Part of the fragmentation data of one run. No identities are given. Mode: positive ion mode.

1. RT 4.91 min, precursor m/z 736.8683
* 583.3180 (9)
* 496.3116 (13)
* 328.2209 (9)
* 263.1389 (13)
* 245.1259 (17)
* 244.1317 (29)
* 230.1133 (14)
* 229.1539 (31)
* 227.1038 (13)
* 217.1333 (19)
* 215.1420 (13)
* 214.1260 (10)
* 213.1233 (100)
* 212.1020 (12)
* 211.1411 (21)
* 200.1405 (14)
* 183.1489 (26)
* 169.1350 (10)

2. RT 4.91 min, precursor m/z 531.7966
* 409.2505 (16)
* 397.2076 (17)
* 369.2072 (20)
* 308.1970 (29)
* 294.1788 (14)
* 284.1243 (64)
* 273.1631 (16)
* 244.1298 (45)
* 229.1541 (27)
* 219.1327 (24)
* 215.1393 (100)
* 211.1446 (27)
* 201.1221 (13)
* 187.1063 (25)
* 183.1482 (26)
* 183.1111 (34)
* 169.1317 (14)
* 155.0819 (15)

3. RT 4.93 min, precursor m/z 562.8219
* 555.3287 (32)
* 486.2701 (26)
* 472.2919 (52)
* 456.2679 (28)
* 455.2649 (100)
* 427.2700 (38)
* 358.2121 (25)
* 344.1813 (100)
* 342.1815 (81)
* 326.1699 (23)
* 245.1275 (57)
* 229.1181 (37)
* 227.1026 (89)
* 217.1331 (42)
* 199.1436 (25)
* 199.1080 (76)
* 171.1485 (59)
* 120.0793 (26)

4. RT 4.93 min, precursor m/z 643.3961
* 634.3923 (13)
* 438.2694 (23)
* 387.2388 (11)
* 351.2048 (12)
* 325.1857 (31)
* 310.2123 (10)
* 245.1300 (18)
* 244.1298 (100)
* 230.1573 (11)
* 229.1548 (63)
* 227.1023 (10)
* 226.1168 (28)
* 217.1322 (28)
* 211.1431 (10)
* 197.1286 (13)
* 183.1479 (14)
* 169.1322 (13)
* 147.0751 (23)

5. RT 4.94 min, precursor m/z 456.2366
* 440.2010 (5)
* 439.1939 (13)
* 405.2160 (6)
* 399.2006 (5)
* 383.2285 (8)
* 292.1276 (11)
* 286.1765 (11)
* 245.1281 (12)
* 235.1429 (17)
* 229.1553 (23)
* 219.1489 (6)
* 217.1342 (23)
* 183.1465 (4)
* 169.0984 (4)
* 155.0813 (8)
* 137.0779 (10)
* 136.0740 (100)
* 120.0795 (20)

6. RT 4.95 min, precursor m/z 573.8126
* 475.2458 (48)
* 474.7433 (100)
* 472.2914 (40)
* 456.2676 (26)
* 455.2650 (75)
* 427.2705 (30)
* 426.2177 (33)
* 358.2128 (23)
* 344.1823 (77)
* 342.1811 (66)
* 245.1277 (56)
* 229.1183 (34)
* 227.1025 (71)
* 217.1336 (47)
* 199.1432 (34)
* 199.1078 (57)
* 171.1483 (93)
* 120.0797 (25)

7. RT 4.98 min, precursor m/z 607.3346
* 594.3246 (6)
* 399.2042 (8)
* 365.2181 (21)
* 338.2266 (5)
* 337.2225 (36)
* 261.1212 (5)
* 252.1326 (7)
* 245.1283 (10)
* 231.1161 (12)
* 230.1134 (100)
* 229.1546 (6)
* 217.1322 (14)
* 213.1600 (15)
* 213.0863 (12)
* 185.1644 (17)
* 183.1482 (18)
* 155.0804 (17)
* 136.0745 (18)

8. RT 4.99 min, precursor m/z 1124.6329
* 1124.6387 (89)
* 928.5056 (14)
* 927.5016 (50)
* 926.4987 (100)
* 783.4667 (5)
* 782.4636 (24)
* 781.4613 (52)
* 682.3931 (6)
* 653.4028 (9)
* 585.3293 (4)
* 584.3286 (15)
* 583.3250 (45)
* 472.2921 (4)
* 472.2408 (11)
* 455.2657 (13)
* 454.2308 (5)
* 344.1826 (11)
* 342.1825 (11)

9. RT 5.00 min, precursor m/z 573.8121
* 555.3290 (19)
* 475.2465 (35)
* 474.7445 (57)
* 472.2917 (34)
* 455.2656 (53)
* 427.2722 (22)
* 426.2198 (26)
* 358.2140 (18)
* 344.1818 (56)
* 342.1833 (52)
* 245.1289 (40)
* 229.1203 (20)
* 227.1024 (53)
* 217.1331 (43)
* 199.1440 (29)
* 199.1077 (54)
* 171.1487 (100)
* 120.0798 (24)

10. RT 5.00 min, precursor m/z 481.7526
* 471.2263 (11)
* 342.1809 (6)
* 326.1740 (21)
* 298.1755 (11)
* 268.1652 (6)
* 245.1279 (41)
* 228.1046 (9)
* 227.1029 (71)
* 223.1089 (32)
* 217.1335 (52)
* 199.1056 (29)
* 197.1294 (5)
* 171.1107 (11)
* 169.0927 (8)
* 143.1180 (5)
* 121.0840 (8)
* 120.0789 (100)
* 110.0717 (5)

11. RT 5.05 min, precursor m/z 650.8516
* 594.3232 (12)
* 365.2203 (20)
* 338.2227 (7)
* 337.2222 (31)
* 300.1932 (18)
* 252.1342 (12)
* 245.1281 (16)
* 244.1289 (9)
* 231.1141 (9)
* 230.1127 (100)
* 229.1531 (10)
* 217.1340 (13)
* 213.0869 (14)
* 201.1228 (38)
* 183.1487 (26)
* 173.1273 (24)
* 155.0807 (14)
* 136.0742 (9)

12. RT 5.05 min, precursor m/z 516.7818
* 461.2863 (54)
* 392.2261 (47)
* 348.2027 (80)
* 344.1302 (23)
* 279.1432 (58)
* 251.1487 (21)
* 247.0723 (34)
* 245.1246 (20)
* 233.1406 (24)
* 227.1025 (21)
* 223.1529 (39)
* 219.0783 (83)
* 211.1439 (54)
* 183.1492 (45)
* 171.0754 (98)
* 120.0777 (31)
* 116.0698 (100)
* 110.0696 (74)

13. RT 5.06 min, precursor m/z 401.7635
* 376.2007 (19)
* 364.2347 (44)
* 362.1835 (16)
* 346.2279 (8)
* 324.2252 (9)
* 279.1464 (14)
* 261.1311 (20)
* 251.1506 (100)
* 234.1236 (19)
* 233.1362 (14)
* 229.1540 (53)
* 223.1555 (25)
* 221.1059 (12)
* 211.1465 (10)
* 183.1485 (13)
* 178.1318 (10)
* 166.0607 (37)
* 110.0698 (40)

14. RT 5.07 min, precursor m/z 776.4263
* 726.4202 (9)
* 725.4169 (18)
* 707.4020 (9)
* 626.3511 (8)
* 584.3245 (11)
* 583.3218 (27)
* 455.2638 (11)
* 395.2662 (8)
* 342.1812 (8)
* 331.1638 (11)
* 296.1977 (15)
* 246.1156 (10)
* 245.1136 (100)
* 244.1298 (9)
* 230.1133 (21)
* 229.1527 (7)
* 197.1291 (14)
* 169.1331 (7)

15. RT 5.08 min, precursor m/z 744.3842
* 640.3792 (30)
* 546.2714 (23)
* 344.1827 (100)
* 342.2365 (29)
* 245.1264 (42)
* 233.0940 (24)
* 230.1130 (30)
* 229.1532 (44)
* 229.1229 (27)
* 227.1033 (42)
* 226.1537 (41)
* 217.1328 (54)
* 217.0849 (22)
* 215.1375 (23)
* 212.1025 (44)
* 211.1424 (36)
* 199.1067 (25)
* 183.1492 (36)

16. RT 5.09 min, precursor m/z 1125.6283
* 1125.6235 (100)
* 1122.6418 (13)
* 928.4848 (33)
* 927.4828 (59)
* 926.4977 (32)
* 783.4612 (11)
* 782.4545 (36)
* 781.4590 (25)
* 659.3456 (14)
* 594.3283 (32)
* 589.3093 (20)
* 588.2992 (34)
* 584.3082 (24)
* 583.3260 (16)
* 537.3403 (19)
* 455.2667 (11)
* 365.2175 (10)
* 344.1815 (40)

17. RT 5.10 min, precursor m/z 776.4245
* 726.4186 (8)
* 725.4208 (23)
* 707.4097 (11)
* 626.3522 (8)
* 608.3412 (6)
* 584.3275 (13)
* 583.3253 (34)
* 472.2912 (6)
* 455.2666 (11)
* 395.2674 (8)
* 342.1816 (9)
* 331.1620 (12)
* 296.1965 (15)
* 246.1167 (15)
* 245.1137 (100)
* 230.1133 (20)
* 197.1273 (13)
* 169.1334 (7)

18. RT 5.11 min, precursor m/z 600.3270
* 583.3215 (59)
* 455.2628 (51)
* 365.2169 (66)
* 344.1833 (58)
* 342.1816 (45)
* 337.2248 (100)
* 329.1836 (96)
* 245.1280 (81)
* 235.1468 (43)
* 227.1021 (58)
* 217.1340 (70)
* 212.1029 (79)
* 199.1074 (47)
* 183.1472 (45)
* 171.1113 (76)
* 155.0805 (56)
* 143.1174 (65)
* 136.0739 (74)

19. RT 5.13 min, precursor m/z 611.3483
* 584.3267 (7)
* 583.3239 (23)
* 555.3292 (6)
* 492.3185 (8)
* 456.2682 (6)
* 455.2652 (16)
* 427.2696 (9)
* 395.2657 (14)
* 355.1606 (6)
* 342.1813 (17)
* 296.1967 (26)
* 246.1167 (12)
* 245.1136 (100)
* 217.1335 (7)
* 197.1276 (28)
* 195.1118 (7)
* 169.1331 (14)
* 120.0793 (6)

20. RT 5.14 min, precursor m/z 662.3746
* 584.3297 (7)
* 583.3219 (18)
* 497.3141 (6)
* 496.3134 (22)
* 472.2928 (5)
* 455.2651 (12)
* 427.2690 (6)
* 397.2453 (23)
* 369.2508 (5)
* 342.1809 (14)
* 298.1757 (17)
* 296.1975 (9)
* 246.1170 (11)
* 245.1130 (100)
* 229.1543 (5)
* 199.1068 (7)
* 197.1293 (8)
* 120.0784 (5)

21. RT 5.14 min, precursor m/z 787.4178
* 726.4266 (9)
* 725.4142 (15)
* 707.3993 (8)
* 584.3313 (12)
* 583.3265 (21)
* 331.1583 (20)
* 298.1793 (10)
* 296.1989 (14)
* 246.1192 (13)
* 245.1147 (100)
* 244.1315 (7)
* 230.1115 (38)
* 229.1562 (28)
* 215.1414 (15)
* 211.1414 (16)
* 197.1264 (14)
* 183.1510 (8)
* 169.1326 (13)

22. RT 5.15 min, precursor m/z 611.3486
* 584.3289 (8)
* 583.3251 (22)
* 555.3280 (6)
* 492.3189 (8)
* 472.2955 (6)
* 455.2660 (16)
* 427.2717 (12)
* 395.2660 (11)
* 342.1818 (21)
* 297.2009 (7)
* 296.1965 (28)
* 246.1174 (11)
* 245.1139 (100)
* 217.1329 (12)
* 197.1278 (39)
* 195.1121 (8)
* 169.1332 (18)
* 120.0789 (11)

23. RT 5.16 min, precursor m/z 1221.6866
* 1221.6893 (100)
* 1026.5815 (6)
* 1025.5673 (10)
* 978.5772 (11)
* 977.5748 (20)
* 926.4960 (8)
* 849.5178 (8)
* 829.4389 (8)
* 828.4344 (27)
* 827.4301 (56)
* 781.4595 (7)
* 584.3261 (7)
* 583.3257 (19)
* 492.3159 (6)
* 455.2701 (10)
* 395.2629 (6)
* 296.1951 (9)
* 230.1145 (7)

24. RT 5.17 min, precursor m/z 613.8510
* 583.3215 (31)
* 455.2668 (23)
* 427.2719 (14)
* 395.2637 (15)
* 342.1814 (25)
* 296.1964 (23)
* 246.1174 (23)
* 245.1146 (100)
* 230.1133 (13)
* 229.1563 (17)
* 217.1346 (20)
* 212.1025 (16)
* 201.1238 (24)
* 197.1281 (28)
* 183.1499 (15)
* 169.1329 (22)
* 120.0794 (13)
* 116.0693 (12)

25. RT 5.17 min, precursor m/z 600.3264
* 512.2837 (28)
* 365.2211 (26)
* 344.1878 (22)
* 342.1806 (31)
* 337.2268 (31)
* 329.1810 (39)
* 263.1407 (28)
* 252.1323 (22)
* 246.1145 (24)
* 245.1170 (100)
* 229.1548 (44)
* 227.1014 (29)
* 217.1343 (28)
* 211.1453 (22)
* 183.1484 (40)
* 169.1353 (22)
* 155.0802 (28)
* 136.0748 (34)

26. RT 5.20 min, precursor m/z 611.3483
* 583.3206 (13)
* 461.2921 (16)
* 358.2110 (17)
* 344.1805 (15)
* 251.1510 (26)
* 246.1158 (18)
* 245.1135 (100)
* 230.1118 (14)
* 229.1508 (21)
* 227.1020 (16)
* 223.1547 (18)
* 217.1335 (19)
* 211.1441 (28)
* 201.1232 (17)
* 183.1493 (23)
* 136.0744 (30)
* 120.0787 (29)
* 110.0686 (13)

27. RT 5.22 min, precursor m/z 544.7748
* 538.2295 (12)
* 454.1970 (25)
* 453.2072 (27)
* 436.1804 (11)
* 343.1635 (14)
* 342.1798 (15)
* 325.1510 (37)
* 261.1215 (11)
* 243.1053 (11)
* 233.1276 (25)
* 229.1518 (18)
* 212.1104 (12)
* 211.1068 (100)
* 183.1477 (21)
* 155.0827 (16)
* 127.0854 (12)
* 116.0693 (51)
* 110.0702 (12)

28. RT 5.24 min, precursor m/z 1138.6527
* 1138.6503 (100)
* 942.5161 (9)
* 941.5186 (33)
* 940.5132 (52)
* 895.5507 (8)
* 894.5425 (18)
* 828.4332 (22)
* 827.4291 (39)
* 782.4643 (17)
* 781.4586 (31)
* 766.4896 (11)
* 682.3896 (7)
* 653.3979 (12)
* 584.3242 (9)
* 583.3243 (37)
* 486.2563 (7)
* 455.2675 (11)
* 342.1792 (9)

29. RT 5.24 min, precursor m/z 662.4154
* 633.4337 (5)
* 520.3483 (8)
* 461.2844 (6)
* 440.2530 (5)
* 423.2938 (6)
* 421.2781 (5)
* 310.2102 (7)
* 251.1504 (16)
* 245.1301 (17)
* 244.1296 (100)
* 229.1507 (13)
* 227.1015 (12)
* 223.1564 (9)
* 211.1429 (8)
* 183.1489 (12)
* 147.0750 (14)
* 130.0486 (6)
* 110.0702 (6)

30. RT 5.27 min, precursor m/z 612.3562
* 584.3272 (26)
* 583.3233 (84)
* 555.3306 (18)
* 472.2914 (21)
* 455.2649 (42)
* 427.2707 (25)
* 358.2131 (15)
* 345.1855 (14)
* 344.1823 (84)
* 342.1818 (49)
* 245.1260 (29)
* 229.1183 (31)
* 227.1024 (68)
* 217.1332 (19)
* 199.1440 (100)
* 199.1069 (43)
* 171.1491 (74)
* 120.0791 (19)

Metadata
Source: Staphylococcus aureus
Acquired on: impact
Strain: D712
Time: 2.25 h
Medium: CA-MHB
Method: positive polarity, MS2
Data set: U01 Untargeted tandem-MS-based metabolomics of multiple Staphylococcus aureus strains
